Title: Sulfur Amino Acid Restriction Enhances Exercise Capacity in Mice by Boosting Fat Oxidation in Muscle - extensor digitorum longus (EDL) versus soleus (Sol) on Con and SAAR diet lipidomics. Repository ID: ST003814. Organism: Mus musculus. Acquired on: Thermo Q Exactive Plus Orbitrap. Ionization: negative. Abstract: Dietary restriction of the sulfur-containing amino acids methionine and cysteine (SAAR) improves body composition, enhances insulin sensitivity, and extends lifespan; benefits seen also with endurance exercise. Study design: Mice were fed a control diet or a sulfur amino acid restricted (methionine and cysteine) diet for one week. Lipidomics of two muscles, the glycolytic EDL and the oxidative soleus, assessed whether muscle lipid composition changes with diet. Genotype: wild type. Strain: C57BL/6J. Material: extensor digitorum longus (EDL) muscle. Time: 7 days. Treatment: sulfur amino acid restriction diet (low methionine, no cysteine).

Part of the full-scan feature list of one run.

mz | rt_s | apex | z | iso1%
583.253 | 404 | 2.4e6 | 1 | 39
585.269 | 404 | 2.3e6 | 1 | 28
673.284 | 404 | 2.3e6 | 1 | 31
533.297 | 404 | 2.1e6 | 1 | 25
511.232 | 404 | 1.7e6 | 1 | 31
805.362 | 404 | 1.6e6 | 1 | 49
663.360 | 404 | 1.5e6 | 1 | 34
649.344 | 404 | 1.3e6 | - | -
575.308 | 404 | 1.2e6 | - | -
509.216 | 404 | 1.2e6 | - | -
469.185 | 405 | 7.5e6 | 1 | 23
695.350 | 405 | 4.7e6 | 1 | 39
679.355 | 405 | 2.7e6 | 1 | 35
731.327 | 405 | 2.7e6 | 1 | 35
591.303 | 405 | 2.7e6 | 1 | 36
369.192 | 405 | 1.9e6 | - | -
453.190 | 405 | 1.9e6 | 1 | 26
641.296 | 405 | 1.7e6 | 1 | 42
715.332 | 405 | 1.5e6 | 1 | 36
737.397 | 405 | 1.2e6 | 1 | 44
681.334 | 407 | 3.3e6 | 1 | 35
623.292 | 407 | 3.2e6 | 1 | 33
621.313 | 407 | 2.8e6 | 1 | 33
665.339 | 407 | 1.9e6 | 1 | 39
283.192 | 408 | 8.9e6 | 1 | 18
599.248 | 408 | 2.9e6 | 1 | 28
657.290 | 408 | 2.9e6 | 1 | 32
327.218 | 408 | 1.7e6 | 1 | 19
345.147 | 408 | 1.3e6 | - | -
309.171 | 410 | 1.9e7 | 1 | 18
225.150 | 410 | 2.2e6 | 1 | 14
277.181 | 410 | 1.3e6 | - | -
321.207 | 411 | 3.7e6 | 1 | 25
375.181 | 411 | 1.4e6 | 1 | 21
339.182 | 412 | 5.2e6 | 1 | 19
271.134 | 412 | 4.9e6 | 1 | 16
267.197 | 412 | 4.9e6 | 1 | 17
351.218 | 412 | 2.8e6 | 1 | 23
353.234 | 412 | 1.8e6 | 1 | 26
223.134 | 414 | 4.5e6 | 1 | 14
359.187 | 414 | 3.6e6 | 1 | 21
297.207 | 414 | 2.2e6 | 1 | 18
607.297 | 416 | 4.1e6 | 1 | 29
211.134 | 416 | 3.4e6 | 1 | 11
251.165 | 416 | 2.1e6 | 1 | 17
257.176 | 416 | 2.0e6 | 1 | 17
241.181 | 418 | 4.2e6 | 1 | 16
347.187 | 418 | 1.4e6 | 1 | 21
207.139 | 419 | 6.9e6 | 1 | 14
341.234 | 419 | 3.9e6 | 1 | 22
239.129 | 421 | 2.9e7 | 1 | 14
219.103 | 421 | 7.5e6 | 1 | 14
416.022 | 421 | 2.1e6 | 1 | 10
525.249 | 421 | 1.7e6 | 1 | 35
263.165 | 426 | 5.0e6 | 1 | 19
253.181 | 426 | 3.1e6 | 1 | 17
395.244 | 426 | 2.1e6 | 1 | 25
335.223 | 428 | 3.8e7 | 1 | 21
293.176 | 428 | 1.6e7 | 1 | 19
371.199 | 428 | 4.3e6 | 1 | 21
311.223 | 428 | 4.1e6 | 1 | 23
315.197 | 428 | 3.8e6 | 1 | 21
299.165 | 428 | 3.3e6 | 1 | 21
496.064 | 428 | 2.3e6 | 1 | 22
295.155 | 428 | 2.2e6 | 1 | 16
355.249 | 428 | 1.4e6 | 1 | 26
236.106 | 429 | 3.6e6 | 1 | 12
313.239 | 429 | 3.2e6 | 1 | 22
221.155 | 429 | 2.3e6 | 1 | 17
271.192 | 429 | 1.6e6 | 1 | 16
265.148 | 430 | 6.4e7 | 1 | 13
255.197 | 430 | 3.4e7 | 1 | 16
353.200 | 430 | 5.2e6 | 1 | 17
297.153 | 432 | 2.2e7 | 1 | 18
285.150 | 432 | 2.9e6 | 1 | 20
341.176 | 432 | 2.5e6 | 1 | 21
327.254 | 432 | 1.8e6 | 1 | 22
327.197 | 432 | 1.7e6 | 1 | 21
257.212 | 432 | 1.5e6 | 1 | 17
333.207 | 433 | 5.1e6 | 1 | 24
397.226 | 433 | 2.3e6 | 1 | 20
329.213 | 435 | 2.4e6 | 1 | 20
323.223 | 435 | 1.7e6 | - | -
441.253 | 435 | 1.5e6 | 1 | 26
255.080 | 436 | 3.3e6 | 1 | 14
313.181 | 436 | 2.4e6 | 1 | 21
387.158 | 437 | 3.6e6 | 1 | 20
369.265 | 437 | 1.4e6 | 1 | 24
337.239 | 439 | 8.9e6 | - | -
309.174 | 440 | 6.1e6 | 1 | 16
285.207 | 440 | 3.9e6 | 1 | 18
249.150 | 441 | 1.0e7 | 1 | 15
325.239 | 441 | 5.6e6 | 1 | 20
273.090 | 441 | 1.8e6 | 1 | 14
338.242 | 443 | 2.0e6 | - | -
331.192 | 444 | 3.5e6 | 1 | 22
279.164 | 444 | 2.8e6 | 1 | 15
319.228 | 446 | 4.6e6 | 1 | 21
311.169 | 447 | 1.5e7 | 1 | 18
421.227 | 447 | 1.2e7 | 1 | 22
299.223 | 447 | 1.7e6 | 1 | 20
401.187 | 448 | 4.9e6 | 1 | 27
433.141 | 450 | 1.8e6 | 1 | 24
339.254 | 450 | 1.5e6 | 1 | 22
383.280 | 451 | 3.5e6 | 1 | 25
275.165 | 453 | 4.1e6 | - | -
267.197 | 453 | 2.1e6 | 1 | 19
231.139 | 453 | 1.2e6 | 1 | 16
355.285 | 454 | 2.3e6 | 1 | 23
283.228 | 455 | 3.3e6 | 1 | 20
371.199 | 455 | 2.1e6 | 1 | 24
337.206 | 457 | 1.3e6 | 1 | 19
325.184 | 458 | 2.1e7 | 1 | 20
271.228 | 458 | 6.2e6 | 1 | 18
353.270 | 458 | 1.8e6 | 1 | 24
315.197 | 460 | 7.9e6 | 1 | 21
388.155 | 461 | 3.6e6 | 1 | 27
301.181 | 461 | 2.5e6 | 1 | 20
295.228 | 462 | 2.4e6 | 1 | 22
233.155 | 465 | 1.2e8 | 1 | 17
369.301 | 465 | 1.3e6 | 1 | 22
313.181 | 467 | 8.8e7 | 1 | 22
247.170 | 467 | 1.2e7 | 1 | 17
277.181 | 467 | 7.5e6 | 1 | 18
395.184 | 467 | 2.5e6 | 1 | 26
474.022 | 467 | 1.8e6 | 1 | 23
297.244 | 468 | 3.0e7 | 1 | 20
345.207 | 469 | 1.4e7 | 1 | 25
275.165 | 469 | 1.1e7 | 1 | 19
305.212 | 469 | 1.6e6 | - | -
602.346 | 469 | 1.3e6 | 1 | 26
411.312 | 469 | 1.3e6 | 1 | 34
327.197 | 471 | 3.4e6 | 1 | 24
626.347 | 471 | 2.4e6 | 1 | 35
521.363 | 472 | 1.7e7 | 1 | 30
249.150 | 472 | 2.4e6 | 1 | 16
339.200 | 473 | 8.8e6 | 1 | 20
327.254 | 473 | 5.8e6 | 1 | 20
269.212 | 475 | 1.5e7 | 1 | 17
578.346 | 475 | 5.3e6 | 1 | 30
367.285 | 475 | 4.9e6 | 1 | 24
273.135 | 475 | 1.8e6 | 1 | 11
311.259 | 476 | 6.2e6 | 1 | 20
524.278 | 478 | 3.8e6 | 1 | 30
281.249 | 480 | 1.6e6 | 1 | 20
317.212 | 482 | 1.0e7 | 1 | 22
341.270 | 482 | 2.6e6 | 1 | 23
425.327 | 485 | 2.0e6 | 1 | 29
552.273 | 486 | 1.3e6 | 1 | 33
554.346 | 487 | 4.6e7 | 1 | 30
480.310 | 487 | 2.4e6 | 1 | 28
636.350 | 487 | 1.8e6 | 1 | 33
521.363 | 489 | 5.6e6 | 1 | 28
397.332 | 489 | 1.6e6 | 1 | 26
299.259 | 493 | 9.3e6 | - | -
325.275 | 493 | 2.1e6 | 1 | 23
685.396 | 493 | 1.9e6 | 1 | 42
309.244 | 493 | 1.4e6 | 1 | 18
257.155 | 494 | 1.9e7 | 1 | 19
331.192 | 494 | 6.0e6 | 1 | 23
315.254 | 494 | 3.4e6 | 1 | 20
221.155 | 494 | 3.2e6 | 1 | 16
452.278 | 494 | 2.3e6 | 1 | 24
250.145 | 497 | 1.6e7 | 1 | 15
300.262 | 497 | 1.9e6 | 1 | 11
580.362 | 500 | 6.5e6 | 1 | 34
473.283 | 500 | 5.6e6 | 1 | 32
307.228 | 500 | 1.7e6 | 1 | 22
329.176 | 504 | 5.1e6 | 1 | 22
337.275 | 504 | 1.6e6 | 1 | 24
249.150 | 506 | 3.4e6 | 1 | 16
339.291 | 510 | 1.9e7 | 1 | 22
345.207 | 510 | 1.5e6 | 1 | 23
297.244 | 513 | 2.4e7 | 1 | 20
369.301 | 514 | 4.3e6 | 1 | 24
321.244 | 514 | 2.5e6 | 1 | 22
409.332 | 515 | 2.4e6 | 1 | 27
436.283 | 517 | 1.4e6 | 1 | 28
353.306 | 521 | 3.8e6 | 1 | 25
271.171 | 522 | 8.9e6 | 1 | 19
213.186 | 522 | 3.7e6 | 1 | 14
319.228 | 524 | 1.2e7 | 1 | 21
383.317 | 524 | 1.3e6 | 1 | 27
269.212 | 527 | 8.3e6 | 1 | 17
377.234 | 527 | 2.1e6 | 1 | 26
504.266 | 532 | 1.9e6 | 1 | 40
582.378 | 536 | 3.1e7 | 1 | 32
664.381 | 536 | 1.5e6 | 1 | 35
508.341 | 536 | 1.3e6 | 1 | 29
271.228 | 541 | 2.4e6 | 1 | 20
685.396 | 541 | 2.3e6 | 1 | 44
367.322 | 541 | 1.4e6 | 1 | 24
480.310 | 546 | 3.3e6 | 1 | 26
297.186 | 556 | 1.4e7 | 1 | 22
381.337 | 559 | 1.3e7 | 1 | 26
928.555 | 562 | 1.5e6 | 1 | 67
411.348 | 563 | 3.3e6 | 1 | 28
778.595 | 563 | 1.5e6 | 1 | 43
317.212 | 565 | 1.7e6 | 1 | 22
751.577 | 565 | 1.5e6 | 1 | 50
